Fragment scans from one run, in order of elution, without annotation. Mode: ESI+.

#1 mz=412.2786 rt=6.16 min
{155.053, 0.10} {164.209, 0.13} {173.088, 0.16} {183.122, 0.18} {185.014, 0.13} {206.111, 0.10} {207.054, 0.14} {207.238, 0.26} {219.178, 0.11} {220.197, 0.11} {267.091, 0.32} {313.168, 0.12} {323.241, 0.24} {382.205, 0.20} {383.252, 0.17} {392.261, 0.25} {394.232, 0.27} {395.261, 0.24} {396.180, 0.51} {397.292, 1.00} {398.197, 0.14} {410.239, 0.20}

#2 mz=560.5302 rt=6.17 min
{279.023, 0.02} {292.022, 0.02} {366.326, 0.02} {367.289, 0.02} {380.301, 0.12} {381.280, 0.03} {382.209, 0.02} {398.295, 1.00} {399.226, 0.32} {400.307, 0.04} {422.834, 0.01} {443.085, 0.02} {478.584, 0.02} {484.147, 0.01} {513.054, 0.01} {516.054, 0.01} {521.084, 0.01} {532.026, 0.02} {541.141, 0.03} {542.320, 0.30} {543.233, 0.09} {544.211, 0.04}

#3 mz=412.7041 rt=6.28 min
{126.124, 0.03} {131.078, 0.03} {145.063, 0.03} {172.998, 0.06} {181.061, 0.04} {206.132, 0.03} {209.081, 0.03} {251.091, 0.03} {267.091, 0.07} {288.096, 0.03} {354.255, 0.03} {367.000, 0.03} {368.338, 0.03} {380.175, 0.06} {382.213, 0.05} {384.229, 0.06} {394.243, 0.08} {395.209, 0.16} {396.249, 0.19} {397.245, 0.19} {398.332, 0.06} {410.237, 1.00}

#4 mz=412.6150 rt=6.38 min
{121.146, 0.25} {145.020, 0.14} {151.083, 0.10} {154.991, 0.31} {173.209, 0.37} {181.084, 0.19} {185.021, 0.22} {204.085, 0.12} {206.147, 0.21} {211.022, 0.33} {220.111, 0.08} {233.241, 0.68} {239.116, 0.64} {267.049, 1.00} {295.147, 0.28} {363.147, 0.22} {364.210, 0.39} {368.241, 0.22} {382.303, 0.17} {396.084, 0.38} {396.400, 0.56} {397.289, 0.87}

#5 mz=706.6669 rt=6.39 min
{318.114, 0.07} {333.987, 0.08} {335.013, 0.05} {380.265, 0.06} {398.241, 0.47} {399.380, 0.09} {401.081, 0.05} {425.151, 0.03} {427.154, 0.05} {456.210, 0.03} {463.334, 0.03} {469.003, 0.05} {470.054, 0.03} {548.022, 0.03} {560.285, 1.00} {561.310, 0.28} {562.214, 0.03} {580.016, 0.07} {581.075, 0.06} {614.155, 0.04} {615.086, 0.03} {660.111, 0.07}

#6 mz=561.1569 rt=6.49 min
{157.046, 0.14} {161.089, 0.05} {163.105, 0.09} {179.060, 0.04} {181.121, 0.06} {185.069, 0.38} {186.158, 0.06} {189.157, 0.11} {199.121, 0.80} {200.097, 0.14} {209.107, 0.06} {217.116, 0.15} {227.116, 0.33} {245.077, 0.96} {246.074, 0.10} {263.100, 0.74} {264.048, 0.06} {280.298, 0.07} {281.078, 1.00} {281.960, 0.05} {282.186, 0.06} {541.253, 0.05}

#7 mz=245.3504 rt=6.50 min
{105.043, 0.04} {117.117, 0.06} {131.101, 0.11} {133.077, 0.05} {143.088, 0.04} {145.069, 0.04} {147.096, 0.03} {157.122, 0.09} {159.122, 0.09} {161.064, 0.04} {163.116, 0.05} {171.112, 0.07} {173.072, 0.04} {175.094, 0.04} {185.065, 0.24} {189.063, 0.06} {199.104, 1.00} {201.122, 0.04} {203.034, 0.05} {209.133, 0.11} {217.086, 0.09} {227.103, 0.42}

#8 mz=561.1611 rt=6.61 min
{167.070, 0.13} {171.016, 0.12} {185.100, 0.25} {199.106, 0.79} {217.107, 0.23} {227.084, 0.39} {245.082, 1.00} {263.137, 0.58} {279.144, 0.37} {281.061, 0.82} {281.783, 0.13} {301.077, 0.23} {303.160, 0.25} {304.139, 0.10} {380.247, 0.17} {398.303, 0.64} {399.241, 0.26} {524.267, 0.20} {541.131, 0.46} {542.302, 0.77} {543.198, 0.49} {544.259, 0.41}

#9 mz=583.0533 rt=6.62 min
{163.084, 0.03} {301.144, 0.04} {303.087, 1.00} {304.103, 0.26} {327.047, 0.03} {340.098, 0.04} {354.216, 0.04} {386.116, 0.03} {440.243, 0.06} {441.247, 0.04} {453.262, 0.21} {495.273, 0.05} {524.153, 0.03} {546.050, 0.06} {563.033, 0.05} {563.246, 0.08} {564.142, 0.09} {565.124, 0.12} {566.116, 0.11} {567.030, 0.04} {567.196, 0.03} {574.094, 0.06}

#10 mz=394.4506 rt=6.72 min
{126.100, 0.49} {131.047, 0.16} {141.991, 0.23} {145.147, 0.22} {157.022, 0.25} {171.108, 0.15} {173.078, 0.61} {183.119, 0.48} {185.147, 0.15} {193.129, 0.22} {195.063, 0.18} {209.133, 0.42} {211.040, 0.19} {211.229, 0.22} {223.109, 0.27} {267.156, 1.00} {322.181, 0.18} {364.184, 0.30} {371.367, 0.22} {376.002, 0.19} {378.203, 0.62} {379.172, 0.19}

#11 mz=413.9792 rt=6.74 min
{126.044, 0.07} {173.083, 0.07} {223.002, 0.07} {259.931, 0.05} {267.121, 0.07} {268.179, 0.05} {269.102, 0.07} {283.021, 0.05} {301.056, 0.06} {302.111, 0.04} {306.074, 0.04} {310.953, 0.05} {319.159, 0.09} {350.096, 0.07} {368.061, 0.05} {377.229, 0.10} {382.222, 0.06} {394.243, 0.15} {395.211, 0.33} {396.226, 0.39} {397.256, 0.39} {412.261, 1.00}

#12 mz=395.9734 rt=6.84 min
{126.131, 0.18} {145.157, 0.39} {149.102, 0.23} {150.076, 0.28} {152.068, 0.24} {161.047, 0.23} {166.207, 0.32} {171.054, 0.14} {173.101, 0.34} {175.084, 0.16} {187.108, 0.34} {195.004, 0.24} {234.209, 0.16} {235.142, 0.16} {249.241, 0.13} {269.146, 0.13} {338.272, 0.14} {366.188, 0.16} {380.114, 0.16} {381.214, 1.00} {382.102, 0.25} {394.205, 0.76}

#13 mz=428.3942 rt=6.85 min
{148.122, 0.10} {150.109, 0.67} {151.081, 0.23} {163.991, 0.10} {176.119, 0.13} {190.237, 0.10} {204.103, 0.65} {205.159, 0.25} {260.257, 0.12} {267.157, 0.18} {283.064, 0.12} {366.235, 0.12} {382.207, 0.14} {393.284, 0.20} {396.213, 0.28} {397.177, 0.23} {398.090, 0.13} {409.201, 0.51} {410.199, 1.00} {411.175, 0.51} {411.357, 0.10} {412.139, 0.10}

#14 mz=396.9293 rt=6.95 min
{126.159, 0.76} {129.127, 0.28} {132.992, 0.28} {145.057, 0.28} {147.140, 0.49} {152.132, 0.37} {159.147, 0.40} {171.095, 0.28} {183.071, 0.27} {195.039, 0.38} {211.150, 0.64} {213.039, 0.28} {226.084, 0.24} {253.130, 1.00} {272.116, 0.27} {327.199, 0.99} {334.116, 0.23} {378.032, 0.30} {380.164, 0.44} {381.239, 0.38} {382.220, 0.97} {383.217, 0.39}

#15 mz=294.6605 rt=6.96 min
{107.101, 0.06} {109.121, 0.57} {125.115, 0.20} {133.089, 0.06} {135.087, 0.07} {137.064, 0.44} {147.061, 0.10} {153.093, 0.17} {155.086, 0.78} {161.096, 0.13} {165.062, 0.06} {167.053, 0.07} {175.033, 0.22} {189.112, 0.24} {193.038, 1.00} {203.061, 0.06} {204.999, 0.07} {207.076, 0.23} {208.105, 0.35} {217.125, 0.09} {263.114, 0.24} {277.129, 0.82}

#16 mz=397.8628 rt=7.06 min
{133.015, 0.04} {141.991, 0.03} {145.185, 0.04} {147.104, 0.04} {149.088, 0.06} {159.037, 0.06} {161.092, 0.03} {206.124, 0.04} {213.084, 0.05} {241.115, 0.07} {247.084, 0.04} {327.366, 0.05} {338.232, 0.07} {352.110, 0.03} {353.230, 0.06} {354.419, 0.06} {366.263, 0.08} {380.257, 0.09} {381.241, 0.32} {382.222, 0.28} {383.192, 0.04} {396.228, 1.00}

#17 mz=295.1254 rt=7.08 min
{109.102, 0.48} {125.095, 0.20} {137.034, 0.28} {147.096, 0.09} {153.082, 0.17} {155.066, 0.71} {161.132, 0.07} {165.057, 0.07} {167.087, 0.10} {175.064, 0.11} {179.132, 0.07} {189.064, 0.25} {193.019, 0.86} {203.083, 0.11} {207.088, 0.22} {208.067, 0.16} {209.066, 1.00} {217.089, 0.12} {221.103, 0.06} {245.121, 0.09} {263.110, 0.23} {277.131, 0.68}

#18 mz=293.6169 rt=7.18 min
{107.093, 0.09} {109.090, 0.11} {123.046, 0.06} {125.018, 0.14} {135.084, 0.09} {137.119, 0.19} {150.982, 0.17} {153.012, 0.08} {155.058, 0.20} {159.117, 0.06} {169.042, 0.09} {177.010, 0.14} {183.059, 1.00} {184.046, 0.08} {187.089, 0.06} {193.051, 0.21} {205.062, 0.23} {219.113, 0.09} {221.075, 0.12} {223.086, 0.10} {243.066, 0.14} {261.071, 0.34}

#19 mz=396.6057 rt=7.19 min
{140.053, 0.18} {145.031, 0.28} {147.005, 0.21} {150.064, 0.21} {162.009, 0.21} {166.104, 0.20} {173.092, 0.37} {211.039, 0.23} {225.159, 0.29} {229.153, 0.16} {240.116, 0.37} {253.073, 0.18} {271.107, 0.26} {338.238, 0.36} {354.230, 0.17} {366.366, 0.17} {377.160, 0.69} {377.882, 0.18} {378.220, 0.22} {379.150, 0.85} {380.154, 0.29} {381.221, 1.00}

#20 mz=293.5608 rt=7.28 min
{109.069, 0.06} {119.116, 0.05} {124.980, 0.04} {133.142, 0.04} {135.041, 0.03} {137.141, 0.08} {140.981, 0.04} {149.108, 0.03} {151.032, 0.05} {155.086, 0.09} {177.136, 0.03} {183.067, 0.35} {193.022, 0.08} {205.020, 0.06} {208.151, 0.06} {209.073, 1.00} {210.055, 0.09} {215.036, 0.04} {219.085, 0.04} {221.063, 0.05} {261.083, 0.12} {275.239, 0.05}

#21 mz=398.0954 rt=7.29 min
{119.148, 0.34} {126.153, 0.24} {133.025, 0.17} {144.991, 0.15} {147.051, 0.14} {157.115, 0.34} {159.067, 0.25} {161.081, 1.00} {162.105, 0.19} {166.130, 0.31} {171.028, 0.13} {183.096, 0.11} {185.077, 0.16} {197.004, 0.16} {212.065, 0.11} {213.193, 0.45} {215.075, 0.11} {225.154, 0.15} {252.955, 0.17} {253.171, 0.11} {271.137, 0.10} {396.228, 0.70}

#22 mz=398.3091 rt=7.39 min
{112.103, 0.16} {115.071, 0.10} {119.096, 0.21} {126.150, 0.18} {154.992, 0.14} {156.147, 0.12} {161.086, 0.61} {170.116, 0.13} {185.129, 0.23} {192.147, 0.13} {198.959, 0.09} {213.153, 0.19} {253.149, 0.36} {253.959, 0.12} {258.178, 0.20} {270.080, 0.18} {286.335, 0.17} {352.135, 0.22} {378.196, 0.12} {379.249, 0.43} {381.303, 0.25} {396.247, 1.00}

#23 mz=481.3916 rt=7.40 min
{238.164, 0.22} {249.104, 0.13} {267.101, 1.00} {268.117, 0.29} {283.078, 0.12} {300.967, 0.13} {325.149, 0.12} {326.090, 0.23} {327.139, 0.81} {375.191, 0.18} {403.160, 0.30} {420.170, 0.12} {421.214, 0.67} {422.214, 0.22} {426.086, 0.13} {445.147, 0.16} {447.199, 0.17} {452.210, 0.18} {462.196, 0.41} {463.156, 0.85} {464.144, 0.35} {465.173, 0.43}

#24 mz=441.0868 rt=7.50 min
{265.093, 0.13} {281.131, 0.14} {283.139, 0.14} {285.171, 0.12} {293.127, 0.13} {307.126, 0.16} {311.154, 0.21} {325.203, 0.14} {329.137, 0.14} {353.125, 0.12} {387.163, 0.11} {393.265, 0.15} {395.082, 0.13} {403.173, 0.26} {404.232, 0.11} {405.201, 0.44} {406.203, 0.14} {411.259, 0.10} {421.212, 0.68} {422.225, 0.24} {423.204, 1.00} {424.231, 0.29}

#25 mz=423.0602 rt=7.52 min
{237.110, 0.12} {247.091, 0.14} {249.093, 0.09} {265.109, 0.39} {267.150, 0.29} {281.091, 0.11} {283.077, 0.12} {295.165, 0.11} {297.114, 0.12} {307.134, 0.09} {311.160, 0.09} {323.207, 0.10} {325.147, 0.16} {333.136, 0.18} {335.185, 0.13} {385.197, 0.22} {387.173, 0.16} {393.145, 0.13} {403.172, 1.00} {404.219, 0.35} {405.206, 0.98} {406.261, 0.10}

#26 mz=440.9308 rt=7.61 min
{173.041, 0.10} {253.115, 0.08} {263.110, 0.14} {265.128, 0.15} {267.162, 0.17} {281.208, 0.07} {285.153, 0.12} {305.149, 0.18} {311.187, 0.12} {317.153, 0.09} {321.149, 0.12} {323.146, 0.11} {335.118, 0.08} {375.245, 0.08} {387.186, 0.14} {403.180, 0.22} {404.215, 0.09} {405.245, 0.41} {421.226, 1.00} {422.206, 0.39} {423.204, 0.69} {424.236, 0.16}

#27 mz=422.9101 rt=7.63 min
{243.072, 0.08} {263.155, 0.13} {265.167, 0.14} {267.082, 0.08} {279.078, 0.10} {293.189, 0.11} {309.160, 0.09} {311.168, 0.11} {323.159, 0.11} {333.140, 0.08} {335.165, 0.40} {347.207, 0.08} {353.132, 0.19} {363.174, 0.08} {375.168, 0.12} {377.213, 0.17} {387.177, 0.18} {393.143, 0.08} {403.188, 0.89} {404.196, 0.26} {405.209, 1.00} {406.150, 0.16}

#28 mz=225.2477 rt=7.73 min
{109.021, 0.32} {137.115, 0.19} {139.053, 0.26} {150.022, 0.56} {153.989, 0.08} {167.020, 0.08} {177.115, 0.21} {179.021, 0.19} {181.033, 0.90} {184.147, 0.07} {187.178, 0.27} {205.179, 1.00} {207.084, 0.27} {211.960, 0.36}

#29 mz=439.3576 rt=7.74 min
{263.099, 0.14} {265.095, 0.15} {267.131, 0.21} {279.099, 0.09} {281.099, 0.19} {283.119, 0.13} {284.093, 0.12} {285.112, 0.31} {305.168, 0.09} {311.147, 0.09} {319.119, 0.08} {323.189, 0.10} {325.138, 0.09} {369.122, 0.08} {403.215, 0.43} {404.183, 0.12} {405.223, 0.18} {419.139, 0.13} {420.220, 0.39} {421.197, 1.00} {422.217, 0.35} {423.164, 0.19}

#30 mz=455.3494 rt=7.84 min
{229.095, 0.02} {239.109, 0.04} {255.101, 0.04} {257.142, 0.08} {263.139, 0.03} {265.084, 0.07} {281.172, 0.07} {282.130, 0.10} {283.112, 0.48} {284.146, 0.09} {291.188, 0.03} {300.115, 0.03} {301.137, 0.03} {365.134, 0.03} {366.142, 0.04} {401.210, 0.04} {419.224, 0.33} {420.203, 0.07} {436.261, 0.04} {437.219, 1.00} {438.220, 0.38} {439.192, 0.05}

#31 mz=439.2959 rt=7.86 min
{237.104, 0.09} {263.156, 0.13} {265.120, 0.30} {277.093, 0.08} {281.185, 0.12} {282.121, 0.13} {283.124, 0.29} {284.131, 0.10} {291.166, 0.11} {303.137, 0.09} {305.140, 0.08} {309.080, 0.11} {321.145, 0.08} {391.234, 0.15} {392.184, 0.11} {401.160, 0.19} {403.170, 0.27} {404.226, 0.09} {419.198, 0.76} {420.180, 0.37} {421.207, 1.00} {422.203, 0.23}

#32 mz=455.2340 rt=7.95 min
{265.190, 0.09} {279.068, 0.10} {280.070, 0.06} {281.130, 0.34} {282.148, 0.08} {283.114, 0.15} {299.150, 0.09} {300.132, 0.17} {301.175, 0.10} {307.097, 0.06} {389.108, 0.06} {399.190, 0.07} {401.239, 0.13} {407.274, 0.09} {417.201, 0.21} {418.234, 0.08} {419.215, 0.44} {420.220, 0.14} {435.207, 0.76} {436.188, 0.39} {437.226, 1.00} {438.155, 0.28}

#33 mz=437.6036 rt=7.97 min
{209.074, 0.05} {237.072, 0.04} {239.167, 0.04} {263.135, 0.23} {264.130, 0.10} {265.130, 0.25} {266.118, 0.05} {267.123, 0.04} {281.123, 0.09} {282.133, 0.05} {283.138, 0.11} {284.155, 0.04} {291.125, 0.06} {383.207, 0.05} {391.164, 0.06} {401.191, 0.33} {402.229, 0.05} {403.252, 0.04} {418.246, 0.04} {419.192, 1.00} {420.203, 0.32} {421.221, 0.09}

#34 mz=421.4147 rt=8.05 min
{223.101, 0.20} {224.107, 0.05} {247.110, 0.13} {248.061, 0.04} {249.093, 0.21} {264.074, 0.04} {265.109, 0.23} {266.121, 0.08} {267.091, 0.11} {268.186, 0.04} {319.164, 0.04} {333.068, 0.03} {337.160, 0.07} {355.176, 0.06} {361.184, 0.03} {377.251, 0.05} {385.189, 0.11} {386.202, 0.03} {402.093, 0.06} {403.208, 1.00} {404.191, 0.24} {405.157, 0.06}

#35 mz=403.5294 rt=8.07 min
{225.099, 0.02} {233.106, 0.03} {247.128, 0.22} {248.069, 0.06} {249.125, 0.15} {259.226, 0.03} {261.194, 0.03} {265.093, 0.18} {266.044, 0.02} {287.258, 0.03} {291.178, 0.02} {303.050, 0.03} {317.260, 0.04} {333.134, 0.04} {343.131, 0.02} {345.230, 0.03} {367.225, 0.09} {375.097, 0.02} {384.183, 0.04} {385.188, 1.00} {386.200, 0.24} {387.239, 0.04}

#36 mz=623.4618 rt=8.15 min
{202.992, 0.97} {203.992, 0.03} {234.116, 0.02} {273.142, 0.08} {274.075, 0.02} {289.111, 0.10} {399.182, 0.13} {400.420, 0.02} {431.399, 0.02} {442.152, 0.02} {443.175, 1.00} {444.136, 0.33} {445.212, 0.04} {461.175, 0.16} {462.124, 0.03} {463.116, 0.02} {503.105, 0.03} {580.562, 0.02} {582.397, 0.01} {604.143, 0.04} {605.248, 0.03} {607.154, 0.07}

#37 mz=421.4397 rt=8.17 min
{173.074, 0.06} {209.120, 0.04} {223.114, 0.06} {237.166, 0.04} {249.091, 0.04} {263.135, 0.04} {265.133, 0.17} {266.139, 0.16} {267.113, 1.00} {268.129, 0.20} {279.136, 0.04} {289.147, 0.05} {293.089, 0.07} {319.119, 0.05} {345.152, 0.05} {347.146, 0.07} {375.261, 0.06} {385.192, 0.05} {402.214, 0.05} {403.182, 0.22} {404.243, 0.05} {405.215, 0.05}

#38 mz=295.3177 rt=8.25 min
{105.084, 0.10} {107.067, 0.05} {119.124, 0.13} {121.039, 0.07} {133.099, 0.12} {143.054, 0.10} {147.064, 0.18} {161.095, 0.16} {165.070, 0.06} {167.055, 0.06} {171.058, 0.10} {175.083, 0.07} {181.075, 0.90} {189.091, 0.28} {203.129, 0.06} {207.073, 0.12} {217.166, 0.05} {221.095, 0.13} {224.081, 0.08} {225.059, 0.14} {277.135, 1.00} {278.161, 0.08}

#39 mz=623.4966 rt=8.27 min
{202.966, 0.38} {289.156, 0.12} {399.261, 0.14} {436.195, 0.17} {443.227, 1.00} {444.187, 0.14} {445.167, 0.12} {522.323, 0.15} {526.100, 0.15} {568.354, 0.10} {578.165, 0.17} {583.110, 0.12} {586.142, 0.10} {588.295, 0.13} {589.201, 0.17} {604.245, 0.42} {605.107, 0.49} {605.310, 0.18} {606.110, 0.45} {606.298, 0.16} {607.209, 0.32} {609.098, 0.10}

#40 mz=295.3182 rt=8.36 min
{109.110, 0.20} {137.088, 0.21} {139.127, 0.16} {141.039, 0.13} {143.049, 0.13} {165.073, 0.20} {167.047, 0.14} {169.016, 0.18} {175.090, 0.24} {179.066, 0.25} {181.069, 0.55} {183.016, 0.14} {183.972, 0.17} {189.092, 0.40} {197.063, 0.15} {207.043, 0.19} {221.100, 0.19} {225.106, 0.17} {235.127, 0.22} {249.150, 0.12} {275.132, 0.25} {277.142, 1.00}

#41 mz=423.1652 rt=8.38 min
{237.084, 0.12} {247.096, 0.15} {249.142, 0.17} {265.146, 0.32} {267.113, 0.38} {268.146, 0.16} {269.141, 0.60} {281.113, 0.14} {307.154, 0.15} {335.132, 0.17} {347.167, 0.12} {349.163, 0.17} {351.132, 0.24} {353.145, 0.15} {375.219, 0.18} {385.144, 0.12} {387.208, 0.30} {395.218, 0.19} {403.221, 1.00} {404.219, 0.33} {405.200, 0.96} {406.175, 0.14}

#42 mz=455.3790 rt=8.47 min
{179.136, 0.11} {245.137, 0.08} {257.072, 0.14} {263.123, 0.13} {265.125, 0.22} {279.133, 0.11} {281.104, 0.10} {283.108, 0.17} {284.112, 0.14} {299.089, 0.06} {309.181, 0.08} {337.154, 0.06} {391.223, 0.07} {401.173, 0.12} {417.207, 0.24} {418.222, 0.14} {419.208, 0.72} {420.207, 0.20} {435.211, 0.42} {436.190, 0.23} {437.203, 1.00} {438.170, 0.23}

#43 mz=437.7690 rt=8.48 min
{237.135, 0.11} {249.104, 0.11} {263.125, 0.14} {265.127, 0.29} {267.123, 0.28} {279.136, 0.11} {281.124, 0.17} {283.122, 0.53} {284.129, 0.49} {285.146, 0.63} {291.122, 0.12} {293.131, 0.11} {297.063, 0.14} {333.109, 0.12} {355.122, 0.17} {369.186, 0.14} {401.196, 0.22} {403.238, 0.42} {418.218, 0.14} {419.213, 0.87} {420.207, 0.27} {421.202, 1.00}

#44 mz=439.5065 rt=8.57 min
{155.040, 0.02} {227.081, 0.02} {249.104, 0.02} {263.070, 0.03} {265.119, 0.10} {266.066, 0.02} {267.146, 0.18} {268.177, 0.06} {281.091, 0.01} {283.107, 0.13} {284.137, 0.15} {285.121, 1.00} {286.119, 0.25} {287.100, 0.03} {297.131, 0.02} {385.125, 0.03} {403.190, 0.07} {404.177, 0.02} {420.270, 0.02} {421.230, 0.21} {422.230, 0.04} {423.262, 0.02}

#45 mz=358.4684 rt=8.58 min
{161.164, 0.04} {194.098, 0.06} {206.091, 0.11} {207.059, 0.03} {220.181, 0.04} {222.068, 0.05} {228.043, 0.05} {230.116, 0.05} {232.112, 0.05} {244.153, 0.03} {248.103, 0.04} {253.143, 0.04} {270.080, 0.06} {284.139, 0.06} {298.072, 0.13} {316.160, 0.10} {317.179, 0.03} {322.155, 0.06} {330.191, 0.37} {331.125, 0.07} {340.177, 1.00} {341.131, 0.19}

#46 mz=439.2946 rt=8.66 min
{165.121, 0.05} {207.139, 0.07} {263.134, 0.05} {265.143, 0.22} {267.160, 0.18} {281.120, 0.16} {282.158, 0.07} {283.137, 1.00} {284.154, 0.25} {285.152, 0.45} {286.099, 0.11} {303.111, 0.06} {385.208, 0.05} {393.244, 0.05} {395.201, 0.06} {401.163, 0.14} {402.169, 0.06} {403.216, 0.22} {419.186, 0.61} {420.186, 0.20} {421.209, 0.40} {422.207, 0.14}

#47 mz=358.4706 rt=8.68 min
{176.139, 0.10} {194.048, 0.13} {205.055, 0.72} {206.150, 0.11} {208.148, 0.11} {238.178, 0.08} {245.053, 0.08} {270.068, 0.10} {284.033, 0.09} {285.040, 0.13} {286.147, 0.07} {298.133, 0.25} {301.033, 0.08} {312.028, 0.09} {314.242, 0.08} {316.136, 0.21} {321.084, 0.08} {322.060, 0.08} {330.183, 0.50} {339.172, 0.11} {340.145, 1.00} {341.200, 0.29}

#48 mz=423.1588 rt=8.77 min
{195.088, 0.02} {209.076, 0.03} {223.128, 0.05} {225.075, 0.06} {235.173, 0.03} {249.136, 0.28} {250.144, 0.07} {251.140, 0.21} {252.144, 0.04} {265.129, 0.04} {267.151, 0.26} {268.133, 0.08} {269.158, 1.00} {270.147, 0.18} {277.093, 0.03} {369.219, 0.04} {387.208, 0.09} {388.167, 0.04} {403.223, 0.14} {404.192, 0.04} {405.216, 0.53} {406.184, 0.11}

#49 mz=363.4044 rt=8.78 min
{152.022, 0.14} {193.116, 0.09} {196.988, 0.04} {207.084, 0.29} {222.053, 0.10} {263.109, 1.00} {264.084, 0.06} {280.178, 0.13} {287.084, 0.24} {291.116, 0.11} {292.930, 0.08} {301.053, 0.17} {305.178, 0.11} {329.147, 0.07} {331.991, 0.11} {333.152, 0.65} {334.107, 0.26} {335.085, 0.07} {343.165, 0.11} {344.147, 0.12} {345.224, 0.88} {346.054, 0.18}

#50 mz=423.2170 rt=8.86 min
{209.092, 0.07} {223.130, 0.07} {241.120, 0.05} {247.133, 0.14} {249.126, 0.39} {250.167, 0.06} {251.153, 0.13} {265.155, 0.21} {266.151, 0.07} {267.151, 0.30} {268.164, 0.06} {269.179, 0.43} {291.162, 0.07} {309.212, 0.07} {385.193, 0.08} {386.297, 0.10} {387.215, 0.28} {388.231, 0.13} {403.194, 0.55} {404.228, 0.17} {405.236, 1.00} {406.214, 0.20}

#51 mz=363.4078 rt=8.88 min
{158.022, 0.17} {161.147, 0.21} {209.022, 0.38} {212.116, 0.19} {236.991, 0.16} {256.991, 0.16} {263.050, 0.46} {265.150, 0.67} {275.991, 0.37} {278.147, 0.22} {305.142, 0.35} {306.054, 0.70} {317.976, 0.19} {321.199, 0.21} {327.261, 0.26} {333.130, 0.57} {344.104, 0.42} {345.117, 1.00} {345.255, 0.16} {346.056, 0.20} {346.343, 0.23} {347.082, 0.16}

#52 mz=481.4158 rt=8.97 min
{249.177, 0.05} {265.126, 0.05} {267.140, 0.23} {268.163, 0.05} {283.134, 0.03} {285.141, 0.23} {286.146, 0.07} {309.184, 0.03} {326.167, 0.11} {327.161, 0.27} {328.283, 0.03} {385.198, 0.06} {386.198, 0.03} {403.229, 0.42} {404.210, 0.14} {405.248, 0.02} {421.183, 1.00} {422.209, 0.27} {439.212, 0.17} {440.271, 0.06} {463.200, 0.54} {464.233, 0.11}

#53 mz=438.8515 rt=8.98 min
{173.108, 0.07} {223.139, 0.08} {247.169, 0.08} {249.155, 0.10} {265.082, 0.27} {266.142, 0.08} {267.160, 0.19} {268.138, 0.07} {281.189, 0.10} {283.116, 0.35} {284.091, 0.19} {285.118, 0.46} {293.132, 0.16} {385.229, 0.18} {393.276, 0.08} {401.217, 0.12} {403.230, 0.88} {404.249, 0.14} {419.170, 0.28} {420.194, 0.07} {421.229, 1.00} {422.233, 0.23}

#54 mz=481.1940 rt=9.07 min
{249.080, 0.08} {265.171, 0.15} {267.132, 0.35} {285.139, 0.25} {286.157, 0.10} {325.153, 0.25} {326.173, 0.11} {327.160, 0.38} {328.115, 0.08} {401.203, 0.29} {402.139, 0.11} {403.219, 0.39} {404.222, 0.18} {419.165, 0.10} {420.200, 0.07} {421.203, 1.00} {422.217, 0.24} {439.222, 0.18} {440.193, 0.06} {461.144, 0.07} {463.218, 0.63} {464.201, 0.12}

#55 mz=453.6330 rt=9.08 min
{187.098, 0.56} {188.083, 0.14} {197.093, 0.12} {212.095, 0.25} {225.127, 0.06} {226.080, 0.16} {227.098, 0.09} {239.137, 0.05} {241.129, 0.06} {253.109, 0.06} {297.207, 0.09} {309.147, 0.08} {310.228, 0.05} {355.198, 1.00} {356.205, 0.16} {357.188, 0.08} {382.233, 0.06} {392.239, 0.09} {419.271, 0.11} {434.160, 0.06} {435.195, 0.13} {437.284, 0.08}

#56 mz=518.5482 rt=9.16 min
{184.017, 1.00} {185.023, 0.06} {186.037, 0.02} {425.305, 0.01} {433.085, 0.01} {476.209, 0.01} {500.297, 0.81} {501.311, 0.16} {502.283, 0.03}

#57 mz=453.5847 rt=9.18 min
{175.106, 0.58} {187.114, 0.65} {188.104, 0.22} {195.085, 0.18} {225.097, 0.17} {235.101, 0.16} {299.081, 0.31} {309.138, 0.26} {311.077, 0.20} {355.176, 0.71} {356.213, 0.20} {375.254, 0.16} {392.188, 0.43} {393.198, 0.24} {407.158, 0.23} {417.203, 0.30} {419.168, 0.29} {425.208, 0.16} {434.267, 0.21} {435.159, 1.00} {436.186, 0.62} {437.215, 0.85}

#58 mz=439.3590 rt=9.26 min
{171.070, 0.08} {173.086, 0.10} {213.113, 0.12} {225.147, 0.18} {241.113, 0.10} {249.170, 0.13} {265.132, 0.28} {266.119, 0.08} {267.146, 0.95} {268.098, 0.23} {283.123, 0.41} {284.129, 0.80} {285.164, 1.00} {286.163, 0.19} {293.085, 0.18} {294.118, 0.08} {385.050, 0.09} {385.291, 0.08} {403.211, 0.43} {404.151, 0.07} {421.214, 0.84} {422.175, 0.22}

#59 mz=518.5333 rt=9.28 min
{184.057, 0.32} {185.049, 0.02} {441.235, 0.03} {500.284, 1.00} {501.247, 0.31} {502.244, 0.05}

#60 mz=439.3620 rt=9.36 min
{225.115, 0.12} {227.073, 0.13} {247.124, 0.11} {263.109, 0.14} {265.123, 0.74} {266.143, 0.22} {267.110, 0.57} {281.120, 0.31} {282.132, 0.24} {283.120, 0.41} {284.154, 0.26} {285.165, 0.52} {293.164, 0.16} {375.224, 0.12} {385.201, 0.23} {393.235, 0.12} {403.217, 0.87} {404.190, 0.30} {419.222, 0.30} {420.253, 0.13} {421.217, 1.00} {422.254, 0.24}

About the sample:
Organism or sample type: Fungi
MS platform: amaZon X
Study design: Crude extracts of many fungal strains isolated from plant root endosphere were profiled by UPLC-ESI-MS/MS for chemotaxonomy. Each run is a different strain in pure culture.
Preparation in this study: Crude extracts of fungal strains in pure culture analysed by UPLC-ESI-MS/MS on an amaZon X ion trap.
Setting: root endosphere isolate
Method: UPLC-ESI-MS/MS, amaZon X
Material: crude extract of pure fungal culture
Title: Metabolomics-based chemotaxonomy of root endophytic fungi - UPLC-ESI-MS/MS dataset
